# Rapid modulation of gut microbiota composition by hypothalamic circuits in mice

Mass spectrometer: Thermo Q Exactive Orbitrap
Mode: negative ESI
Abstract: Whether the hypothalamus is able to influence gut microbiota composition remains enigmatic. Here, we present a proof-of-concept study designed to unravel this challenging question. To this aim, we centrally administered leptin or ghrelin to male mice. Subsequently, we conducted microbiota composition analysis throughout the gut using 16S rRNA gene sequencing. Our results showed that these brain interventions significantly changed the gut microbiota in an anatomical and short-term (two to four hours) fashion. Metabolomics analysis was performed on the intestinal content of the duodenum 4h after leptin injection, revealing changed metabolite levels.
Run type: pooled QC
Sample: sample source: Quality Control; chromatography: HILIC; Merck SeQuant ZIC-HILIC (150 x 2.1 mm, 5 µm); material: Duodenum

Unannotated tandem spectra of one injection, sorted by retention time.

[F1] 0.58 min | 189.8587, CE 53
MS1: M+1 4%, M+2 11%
Mz = [61.9883, 91.9918, 143.8668, 161.8779];
ab = [1.000, 0.163, 0.413, 0.259];

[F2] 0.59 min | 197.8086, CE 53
Mz = [61.9883, 67.8925, 91.9899, 124.8357, 160.8436, 162.8405, 197.8093];
ab = [0.727, 0.202, 0.221, 0.213, 0.449, 1.000, 0.323];

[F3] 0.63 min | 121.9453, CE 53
Mz = [61.9883];
ab = [1.000];

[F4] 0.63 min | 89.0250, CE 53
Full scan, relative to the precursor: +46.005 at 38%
Mz = [51.1906, 58.4560, 82.2393, 87.3472, 89.0251];
ab = [0.106, 0.115, 0.120, 0.124, 1.000];

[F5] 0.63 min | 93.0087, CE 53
Mz = [64.0071, 65.0146, 65.9986, 77.9329, 93.0104];
ab = [0.203, 0.542, 0.372, 0.188, 1.000];

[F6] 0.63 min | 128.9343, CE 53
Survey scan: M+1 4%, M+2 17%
Mz = [75.9565, 84.9436, 91.9901, 99.9269, 109.1041];
ab = [0.139, 1.000, 0.163, 0.185, 0.140];

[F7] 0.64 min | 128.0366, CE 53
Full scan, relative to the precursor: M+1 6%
Mz = [71.0711, 77.9113, 91.9882, 128.0368];
ab = [0.203, 0.227, 0.286, 1.000];

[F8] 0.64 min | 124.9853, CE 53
Mz = [61.9883, 91.9898, 96.9613];
ab = [1.000, 0.080, 0.190];

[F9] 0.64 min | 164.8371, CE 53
Mz = [61.9884, 65.9988, 87.0984, 106.9462, 157.9125, 164.8371];
ab = [0.743, 0.313, 0.295, 0.355, 0.379, 1.000];

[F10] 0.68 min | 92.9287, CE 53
Mz = [64.0068, 65.0145, 65.9985, 92.9287];
ab = [0.274, 1.000, 0.470, 0.336];

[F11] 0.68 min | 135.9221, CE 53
Mz = [59.3770, 61.9883, 75.5093, 78.3055, 95.1639, 105.2304];
ab = [0.125, 1.000, 0.149, 0.146, 0.175, 0.153];

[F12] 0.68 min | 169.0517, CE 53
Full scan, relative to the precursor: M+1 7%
Mz = [83.0144, 85.0302, 91.9912, 106.0608, 169.0527];
ab = [0.585, 0.517, 1.000, 0.459, 0.538];

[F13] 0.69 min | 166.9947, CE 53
Mz = [53.9981, 68.9959, 91.9881, 91.9930, 125.0136];
ab = [0.149, 1.000, 0.168, 0.299, 0.205];

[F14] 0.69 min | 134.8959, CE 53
Mz = [50.9704, 65.0147, 91.9930, 92.0265, 99.9269, 110.0288, 134.8960];
ab = [0.118, 0.282, 0.237, 0.363, 0.765, 0.131, 1.000];

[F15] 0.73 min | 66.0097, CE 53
Mz = [61.3833, 66.0098];
ab = [0.016, 1.000];

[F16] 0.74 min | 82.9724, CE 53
Mz = [51.6928];
ab = [1.000];

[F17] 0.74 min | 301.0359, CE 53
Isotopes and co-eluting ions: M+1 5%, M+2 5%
Mz = [76.9705, 78.9662, 91.9918, 96.9773, 108.9942, 134.9933, 150.9879, 178.9585, 209.0098, 229.0162, 301.0379];
ab = [0.297, 0.773, 0.624, 1.000, 0.609, 0.903, 0.299, 0.299, 0.675, 0.408, 0.528];

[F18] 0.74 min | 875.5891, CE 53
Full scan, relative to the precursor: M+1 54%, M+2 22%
Mz = [79.9577, 80.9656, 875.5905];
ab = [1.000, 0.202, 0.095];

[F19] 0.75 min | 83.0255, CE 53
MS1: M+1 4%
Mz = [52.6804, 52.7925, 55.0349, 71.1883, 83.0256];
ab = [0.074, 0.083, 0.088, 0.085, 1.000];

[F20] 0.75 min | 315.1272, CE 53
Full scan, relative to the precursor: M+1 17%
Mz = [79.9578, 80.9659, 95.9533, 96.9611, 148.0541, 205.1248, 220.1482, 315.1267];
ab = [0.755, 0.051, 1.000, 0.413, 0.103, 0.072, 0.057, 0.147];

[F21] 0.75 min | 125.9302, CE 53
Mz = [65.9986, 82.0631, 91.9895, 125.9307];
ab = [0.655, 0.561, 0.742, 1.000];

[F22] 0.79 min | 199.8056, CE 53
Mz = [77.9916, 78.9169, 91.9910, 164.8381];
ab = [0.625, 0.516, 0.664, 1.000];

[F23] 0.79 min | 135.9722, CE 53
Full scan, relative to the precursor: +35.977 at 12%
Mz = [61.9885, 91.9879, 91.9939, 135.9719];
ab = [0.758, 0.687, 1.000, 0.864];

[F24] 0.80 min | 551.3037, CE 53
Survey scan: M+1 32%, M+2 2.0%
Mz = [79.9578, 96.9611, 551.3032];
ab = [0.219, 1.000, 0.125];

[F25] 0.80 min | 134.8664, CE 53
Mz = [53.0095, 53.0717, 56.0250, 59.9859, 65.0147, 88.1031, 91.9915, 92.0263, 99.9268, 100.0565, 134.8669];
ab = [0.062, 0.056, 0.056, 0.076, 0.079, 0.076, 0.338, 0.123, 0.281, 0.066, 1.000];

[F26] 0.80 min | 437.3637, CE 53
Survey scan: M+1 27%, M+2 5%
Mz = [70.0810, 79.0083, 79.9578, 91.9874, 91.9936, 96.9612, 402.4666, 437.3646];
ab = [0.223, 0.299, 0.401, 0.625, 0.880, 0.456, 0.363, 1.000];

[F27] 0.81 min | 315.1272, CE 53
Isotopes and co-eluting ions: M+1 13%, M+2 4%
Mz = [54.9566, 79.9578, 80.0715, 91.9891, 95.9532, 96.9612, 189.8310];
ab = [0.250, 0.776, 0.241, 0.602, 1.000, 0.336, 0.294];

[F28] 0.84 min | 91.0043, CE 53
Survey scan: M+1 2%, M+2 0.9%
Mz = [57.9324, 59.9239, 70.1341];
ab = [0.882, 0.942, 1.000];

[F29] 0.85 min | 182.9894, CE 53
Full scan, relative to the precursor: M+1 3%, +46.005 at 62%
Mz = [68.9958, 112.9870];
ab = [1.000, 0.261];

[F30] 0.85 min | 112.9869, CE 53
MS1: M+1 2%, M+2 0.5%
Mz = [68.9958, 112.9867];
ab = [1.000, 0.044];
